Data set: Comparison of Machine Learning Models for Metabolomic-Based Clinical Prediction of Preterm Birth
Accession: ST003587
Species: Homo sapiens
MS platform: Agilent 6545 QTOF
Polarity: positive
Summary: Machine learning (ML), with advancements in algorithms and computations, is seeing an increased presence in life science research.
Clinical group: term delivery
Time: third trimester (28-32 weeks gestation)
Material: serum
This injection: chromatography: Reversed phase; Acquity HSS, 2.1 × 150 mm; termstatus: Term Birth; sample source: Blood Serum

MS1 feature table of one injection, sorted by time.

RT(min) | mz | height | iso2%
7.38 | 299.151 | 9.1e2 | -
7.38 | 142.976 | 8.6e2 | -
7.38 | 269.078 | 8.4e2 | -
7.38 | 373.014 | 7.5e2 | -
7.38 | 299.011 | 7.4e2 | -
7.39 | 158.962 | 3.4e3 | -
7.39 | 169.053 | 3.2e3 | -
7.39 | 210.079 | 3.2e3 | -
7.39 | 288.921 | 1.7e3 | -
7.39 | 221.162 | 9.8e2 | -
7.39 | 256.085 | 9.1e2 | -
7.39 | 565.352 | 8.6e2 | -
7.39 | 337.161 | 4.4e3 | -
7.39 | 311.182 | 2.8e3 | -
7.39 | 199.180 | 1.1e3 | -
7.40 | 233.112 | 3.0e3 | -
7.40 | 296.255 | 9.4e2 | -
7.40 | 400.170 | 9.0e2 | -
7.40 | 273.107 | 6.7e2 | -
7.41 | 387.204 | 1.8e3 | -
7.41 | 402.168 | 1.6e3 | -
7.41 | 158.153 | 1.2e3 | -
7.41 | 131.001 | 5.4e3 | -
7.41 | 309.128 | 4.9e3 | -
7.41 | 150.071 | 3.3e3 | -
7.41 | 172.027 | 2.2e3 | -
7.41 | 563.244 | 1.0e3 | -
7.42 | 605.355 | 1.4e3 | -
7.42 | 315.164 | 1.2e3 | -
7.42 | 307.100 | 1.0e3 | -
7.43 | 367.171 | 2.9e3 | -
7.43 | 230.247 | 9.4e2 | -
7.43 | 140.068 | 8.9e2 | -
7.43 | 371.097 | 3.2e3 | -
7.43 | 57.069 | 1.8e3 | -
7.43 | 399.184 | 6.9e2 | -
7.44 | 248.117 | 2.6e3 | -
7.44 | 388.087 | 2.4e3 | -
7.44 | 365.124 | 1.6e3 | -
7.44 | 369.188 | 1.2e3 | -
7.44 | 223.048 | 9.4e2 | -
7.44 | 231.143 | 6.8e2 | -
7.44 | 275.116 | 5.3e3 | -
7.44 | 461.267 | 4.9e3 | -
7.44 | 481.273 | 3.7e3 | -
7.44 | 230.143 | 2.9e3 | -
7.44 | 240.129 | 2.7e3 | -
7.44 | 349.157 | 1.9e3 | -
7.44 | 456.283 | 1.2e3 | -
7.44 | 482.739 | 1.2e3 | -
7.44 | 488.225 | 1.2e3 | -
7.44 | 511.232 | 8.4e2 | -
7.44 | 606.238 | 8.3e2 | -
7.45 | 459.291 | 5.1e3 | -
7.45 | 339.219 | 5.0e3 | -
7.45 | 247.119 | 4.6e3 | -
7.45 | 188.000 | 2.8e3 | -
7.45 | 107.966 | 2.7e3 | -
7.45 | 355.194 | 2.0e3 | -
7.45 | 356.194 | 1.8e3 | -
7.45 | 190.001 | 1.7e3 | -
7.45 | 183.069 | 1.6e3 | -
7.45 | 373.662 | 1.2e3 | -
7.45 | 366.181 | 1.1e3 | -
7.45 | 453.207 | 1.1e3 | -
7.45 | 357.193 | 9.8e2 | -
7.45 | 321.083 | 9.4e2 | -
7.45 | 145.122 | 9.2e2 | -
7.45 | 623.228 | 8.0e2 | -
7.45 | 259.136 | 8.0e2 | -
7.45 | 191.996 | 7.1e2 | -
7.45 | 349.204 | 4.2e3 | -
7.45 | 257.108 | 2.0e3 | -
7.45 | 475.257 | 1.6e3 | -
7.45 | 405.077 | 1.6e3 | -
7.45 | 512.202 | 1.5e3 | -
7.45 | 325.092 | 1.4e3 | -
7.45 | 364.116 | 8.8e2 | -
7.45 | 367.125 | 7.3e2 | -
7.45 | 377.191 | 7.0e2 | -
7.45 | 525.254 | 6.8e2 | -
7.46 | 276.156 | 2.8e3 | -
7.46 | 350.218 | 1.1e3 | -
7.46 | 401.218 | 6.7e2 | -
7.46 | 263.123 | 2.8e3 | -
7.46 | 109.101 | 1.6e3 | -
7.46 | 319.082 | 1.2e3 | -
7.47 | 245.114 | 3.0e3 | -
7.47 | 385.182 | 7.6e2 | -
7.48 | 185.153 | 1.0e3 | -
7.48 | 313.096 | 9.2e2 | -
7.49 | 280.187 | 2.7e3 | -
7.49 | 409.182 | 2.1e3 | -
7.49 | 292.189 | 1.7e3 | -
7.49 | 289.140 | 1.1e3 | -
7.49 | 361.197 | 7.3e2 | -
7.49 | 112.990 | 7.1e2 | -
7.49 | 290.268 | 1.7e3 | -
7.49 | 392.728 | 1.6e3 | -
7.49 | 355.171 | 1.1e3 | -
7.49 | 387.233 | 9.8e2 | -
7.49 | 369.222 | 9.2e2 | -
7.50 | 313.197 | 2.1e3 | -
7.50 | 310.200 | 1.5e3 | -
7.50 | 318.075 | 1.4e3 | -
7.50 | 431.259 | 6.6e2 | -
7.50 | 170.083 | 2.3e3 | -
7.50 | 315.177 | 1.2e3 | -
7.50 | 211.169 | 9.9e2 | -
7.50 | 129.057 | 8.4e2 | -
7.50 | 155.106 | 7.9e2 | -
7.50 | 343.207 | 7.6e2 | -
7.50 | 303.155 | 7.4e2 | -
7.51 | 259.130 | 1.5e3 | -
7.51 | 235.130 | 1.4e3 | -
7.51 | 293.171 | 2.0e3 | -
7.51 | 359.202 | 1.2e3 | -
7.52 | 263.161 | 5.2e3 | -
7.52 | 293.135 | 4.2e3 | -
7.52 | 261.145 | 1.0e3 | -
7.52 | 365.155 | 9.5e2 | -
7.52 | 229.142 | 7.2e2 | -
7.52 | 261.169 | 1.5e3 | -
7.52 | 311.146 | 1.4e3 | -
7.52 | 403.229 | 1.0e3 | -
7.53 | 243.159 | 2.3e3 | -
7.53 | 217.120 | 1.5e3 | -
7.53 | 163.112 | 1.5e3 | -
7.54 | 295.186 | 2.4e3 | -
7.55 | 233.105 | 2.8e3 | -
7.55 | 211.131 | 1.8e3 | -
7.55 | 462.780 | 1.6e3 | -
7.56 | 813.516 | 7.6e2 | -
7.56 | 288.252 | 1.1e3 | -
7.57 | 506.305 | 3.0e3 | -
7.57 | 396.239 | 2.6e3 | -
7.57 | 550.331 | 2.2e3 | -
7.57 | 616.370 | 1.0e3 | -
7.57 | 402.247 | 8.3e2 | -
7.57 | 429.274 | 7.9e2 | -
7.57 | 272.257 | 6.8e2 | -
7.57 | 184.169 | 4.7e3 | -
7.57 | 462.278 | 3.8e3 | -
7.57 | 484.291 | 3.5e3 | -
7.57 | 528.318 | 2.9e3 | -
7.57 | 367.210 | 2.8e3 | -
7.57 | 725.463 | 1.3e3 | -
7.57 | 295.150 | 1.3e3 | -
7.57 | 212.088 | 1.2e3 | -
7.57 | 232.601 | 8.6e2 | -
7.57 | 473.300 | 7.3e2 | -
7.57 | 451.287 | 6.8e2 | -
7.58 | 393.187 | 4.5e3 | -
7.58 | 681.437 | 1.9e3 | -
7.58 | 769.489 | 1.1e3 | -
7.58 | 572.846 | 1.0e3 | -
7.59 | 418.252 | 3.3e3 | -
7.59 | 594.357 | 1.3e3 | -
7.59 | 259.093 | 2.0e3 | -
7.59 | 550.832 | 1.2e3 | -
7.59 | 451.228 | 7.8e2 | -
7.60 | 440.265 | 3.6e3 | -
7.60 | 528.819 | 1.6e3 | -
7.60 | 459.801 | 7.3e2 | -
7.60 | 302.213 | 3.2e3 | -
7.60 | 572.344 | 1.6e3 | -
7.60 | 410.288 | 7.7e2 | -
7.61 | 637.411 | 1.2e3 | -
7.61 | 148.562 | 1.1e3 | -
7.61 | 593.385 | 7.7e2 | -
7.61 | 374.226 | 1.4e3 | -
7.62 | 89.507 | 2.1e3 | -
7.62 | 447.255 | 8.9e2 | -
7.62 | 239.125 | 3.9e3 | -
7.62 | 199.132 | 9.3e2 | -
7.64 | 281.135 | 1.6e3 | -
7.64 | 289.176 | 8.4e2 | -
7.65 | 185.154 | 8.8e2 | -
7.65 | 81.520 | 8.4e2 | -
7.65 | 247.177 | 7.6e2 | -
7.66 | 409.218 | 3.0e3 | -
7.66 | 367.171 | 1.1e3 | -
7.66 | 133.557 | 7.3e2 | -
7.66 | 335.182 | 2.0e3 | -
7.66 | 505.332 | 1.3e3 | -
7.66 | 304.283 | 8.3e2 | -
7.66 | 288.289 | 7.7e2 | -
7.67 | 172.170 | 9.9e2 | -
7.67 | 513.294 | 6.8e2 | -
7.67 | 491.281 | 9.3e2 | -
7.67 | 535.307 | 7.4e2 | -
7.68 | 244.263 | 5.1e3 | -
7.68 | 469.268 | 7.6e2 | -
7.68 | 98.096 | 1.7e3 | -
7.68 | 249.109 | 6.8e2 | -
7.69 | 277.140 | 5.0e3 | -
7.69 | 267.157 | 2.4e3 | -
7.70 | 182.575 | 2.2e3 | -
7.70 | 329.132 | 6.9e2 | -
7.70 | 285.168 | 4.7e3 | -
7.70 | 295.187 | 7.8e2 | -
7.70 | 425.242 | 7.6e2 | -
7.71 | 315.215 | 2.4e3 | -
7.71 | 289.141 | 1.6e3 | -
7.71 | 203.104 | 1.5e3 | -
7.71 | 181.122 | 8.5e2 | -
7.72 | 206.117 | 3.0e3 | -
7.72 | 343.294 | 1.4e3 | -
7.72 | 397.182 | 7.1e2 | -
7.72 | 228.195 | 5.1e3 | -
7.72 | 288.645 | 8.8e2 | -
7.72 | 541.272 | 8.4e2 | -
7.73 | 231.062 | 4.9e3 | -
7.73 | 253.140 | 3.3e3 | -
7.73 | 263.124 | 9.7e2 | -
7.73 | 519.291 | 1.8e3 | -
7.73 | 163.038 | 1.6e3 | -
7.73 | 395.202 | 1.3e3 | -
7.74 | 268.188 | 1.8e3 | -
7.75 | 471.218 | 1.5e3 | -
7.75 | 297.130 | 1.2e3 | -
7.75 | 423.197 | 3.5e3 | -
7.76 | 271.189 | 2.9e3 | -
7.76 | 289.200 | 2.8e3 | -
7.76 | 333.165 | 1.0e3 | -
7.76 | 304.283 | 5.0e3 | -
7.76 | 184.590 | 1.1e3 | -
7.76 | 355.171 | 9.1e2 | -
7.76 | 180.102 | 7.7e2 | -
7.78 | 347.145 | 8.1e2 | -
7.79 | 363.213 | 7.7e2 | -
7.80 | 262.229 | 2.0e3 | 31
7.81 | 281.171 | 1.7e3 | -
7.82 | 263.161 | 2.9e3 | -
7.83 | 172.169 | 1.5e3 | -
7.83 | 313.161 | 1.3e3 | -
7.83 | 235.130 | 1.4e3 | -
7.84 | 405.187 | 2.8e3 | -
7.84 | 255.065 | 9.6e2 | -
7.85 | 244.263 | 4.2e3 | -
7.85 | 391.208 | 1.0e3 | -
7.86 | 180.136 | 1.7e3 | -
7.87 | 253.177 | 2.8e3 | -
7.87 | 393.187 | 2.3e3 | -
7.87 | 251.124 | 2.4e3 | -
7.87 | 250.114 | 1.2e3 | -
7.88 | 200.164 | 1.8e3 | -
7.88 | 411.198 | 1.7e3 | -
7.88 | 247.166 | 1.3e3 | -
7.88 | 369.225 | 6.8e2 | -
7.88 | 209.114 | 9.4e2 | -
7.89 | 381.187 | 2.1e3 | -
7.89 | 623.879 | 7.5e2 | -
7.89 | 645.390 | 7.1e2 | -
7.90 | 535.338 | 4.2e3 | -
7.90 | 579.363 | 2.7e3 | -
7.90 | 601.364 | 1.8e3 | -
7.90 | 623.389 | 1.7e3 | -
7.90 | 286.273 | 1.3e3 | -
7.90 | 337.160 | 1.1e3 | -
7.90 | 667.416 | 9.0e2 | -
7.90 | 223.063 | 7.7e2 | -
7.91 | 557.338 | 2.5e3 | -
7.91 | 579.853 | 1.1e3 | -
7.92 | 491.314 | 5.3e3 | -
7.92 | 322.200 | 1.8e3 | -
7.92 | 295.150 | 1.9e3 | -
7.92 | 513.814 | 1.4e3 | -
7.92 | 480.308 | 7.3e2 | -
7.92 | 289.139 | 6.8e2 | -
7.93 | 583.253 | 3.6e3 | -
7.93 | 439.191 | 8.1e2 | -
7.93 | 68.993 | 1.4e3 | -
7.93 | 404.268 | 1.2e3 | -
7.93 | 492.318 | 9.3e2 | -
7.95 | 513.312 | 2.8e3 | -
7.95 | 535.827 | 1.5e3 | -
7.95 | 491.801 | 1.3e3 | -
7.95 | 238.179 | 7.6e2 | -
7.96 | 633.253 | 2.5e3 | -
7.96 | 413.136 | 1.4e3 | -
7.96 | 162.038 | 1.2e3 | -
7.96 | 238.020 | 4.9e3 | -
7.96 | 179.014 | 2.6e3 | -
7.96 | 347.040 | 2.6e3 | -
7.96 | 302.999 | 2.5e3 | -
7.96 | 315.213 | 2.4e3 | -
7.96 | 178.013 | 2.2e3 | -
7.96 | 180.963 | 1.8e3 | -
7.96 | 339.176 | 1.3e3 | -
7.96 | 171.026 | 9.6e2 | -
7.96 | 488.821 | 7.5e2 | -
7.97 | 150.016 | 3.0e3 | -
7.97 | 359.239 | 2.8e3 | -
7.97 | 328.150 | 1.9e3 | -
7.97 | 129.001 | 1.5e3 | -
7.97 | 459.067 | 1.2e3 | -
7.97 | 158.519 | 1.1e3 | -
7.97 | 180.012 | 1.1e3 | -
7.97 | 150.513 | 1.1e3 | -
7.97 | 175.024 | 8.4e2 | -
7.97 | 324.249 | 8.4e2 | -
7.97 | 319.988 | 7.0e2 | -
7.97 | 219.047 | 3.1e3 | -
7.97 | 345.202 | 1.2e3 | -
7.97 | 447.775 | 1.1e3 | -
7.97 | 249.109 | 1.1e3 | -
7.98 | 469.788 | 1.3e3 | -
7.98 | 236.074 | 8.1e2 | -
7.98 | 179.514 | 6.6e2 | -
7.98 | 292.187 | 1.1e3 | -
7.99 | 385.220 | 4.1e3 | -
7.99 | 250.060 | 3.9e3 | 28
7.99 | 469.286 | 2.7e3 | -
7.99 | 402.247 | 7.1e2 | -
7.99 | 791.416 | 6.7e2 | -
8.00 | 225.196 | 2.6e3 | -
8.00 | 212.088 | 1.6e3 | -
8.00 | 247.177 | 1.2e3 | -
8.01 | 172.169 | 3.2e3 | -
8.01 | 286.273 | 2.8e3 | -
8.01 | 425.260 | 2.2e3 | -
8.02 | 405.186 | 1.1e3 | -
8.02 | 439.228 | 7.5e2 | -
8.02 | 272.221 | 1.7e3 | -
8.02 | 254.211 | 1.2e3 | -
8.03 | 255.159 | 2.1e3 | -
8.03 | 205.120 | 1.4e3 | -
8.03 | 251.161 | 1.0e3 | -
8.03 | 379.171 | 8.2e2 | -
8.04 | 471.218 | 7.3e2 | -
8.04 | 273.145 | 8.1e2 | -
8.05 | 132.003 | 1.7e3 | -
8.05 | 381.233 | 8.0e2 | -
8.05 | 101.950 | 1.4e3 | -
8.05 | 520.302 | 7.0e2 | -
8.06 | 498.288 | 7.2e2 | -
8.07 | 247.129 | 1.8e3 | -
8.07 | 225.148 | 8.8e2 | -
8.08 | 272.258 | 1.0e3 | -
8.09 | 249.145 | 2.5e3 | -
8.09 | 332.182 | 1.7e3 | -
8.09 | 275.184 | 7.2e2 | -
8.09 | 261.109 | 8.4e2 | -
8.10 | 289.140 | 2.6e3 | -
8.10 | 209.153 | 9.1e2 | -
8.10 | 223.130 | 8.4e2 | -
8.11 | 358.293 | 8.2e2 | -
8.12 | 353.192 | 1.6e3 | -
8.12 | 254.084 | 7.5e2 | -
8.12 | 311.182 | 1.0e3 | -
8.12 | 461.270 | 7.5e2 | -
8.12 | 469.173 | 6.9e2 | -
8.13 | 212.088 | 4.0e3 | -
8.13 | 367.210 | 3.9e3 | -
8.13 | 232.601 | 1.4e3 | -
8.13 | 385.221 | 4.7e3 | -
8.13 | 402.247 | 1.9e3 | -
8.13 | 349.160 | 1.1e3 | -
8.13 | 423.176 | 6.8e2 | -
8.13 | 492.179 | 6.7e2 | -
8.14 | 330.166 | 1.4e3 | -
8.14 | 425.213 | 2.7e3 | -
8.14 | 281.135 | 1.3e3 | -
8.14 | 417.244 | 8.3e2 | -
8.15 | 381.150 | 8.2e2 | -
8.15 | 347.218 | 1.0e3 | -
8.16 | 265.103 | 2.3e3 | -
8.16 | 305.171 | 9.2e2 | -
8.16 | 271.130 | 8.9e2 | -
8.16 | 156.578 | 8.4e2 | -
8.18 | 233.114 | 2.7e3 | -
8.18 | 125.986 | 2.8e3 | -
8.18 | 652.398 | 1.0e3 | -
8.18 | 337.160 | 9.4e2 | -
8.19 | 325.161 | 8.8e2 | -
8.19 | 397.181 | 7.1e2 | -
8.19 | 299.182 | 4.5e3 | -
8.19 | 393.187 | 1.4e3 | -
8.19 | 307.150 | 9.0e2 | -
8.20 | 373.218 | 9.1e2 | -
8.20 | 379.207 | 1.7e3 | -
8.20 | 265.141 | 1.1e3 | -
8.20 | 224.095 | 8.3e2 | -
8.20 | 230.112 | 7.9e2 | -
8.21 | 472.301 | 2.9e3 | -
8.21 | 351.176 | 8.5e2 | -
8.21 | 383.172 | 8.2e2 | -
8.21 | 319.150 | 6.7e2 | -
8.21 | 302.304 | 1.5e3 | -
8.21 | 450.320 | 1.4e3 | -
8.21 | 414.298 | 1.4e3 | -
8.21 | 285.065 | 1.3e3 | -
8.21 | 432.309 | 1.1e3 | -
8.21 | 257.070 | 9.6e2 | -
8.22 | 353.155 | 1.6e3 | -
8.22 | 347.265 | 1.2e3 | -
8.22 | 140.068 | 9.7e2 | -
8.23 | 179.143 | 1.6e3 | -
8.23 | 439.192 | 1.5e3 | -
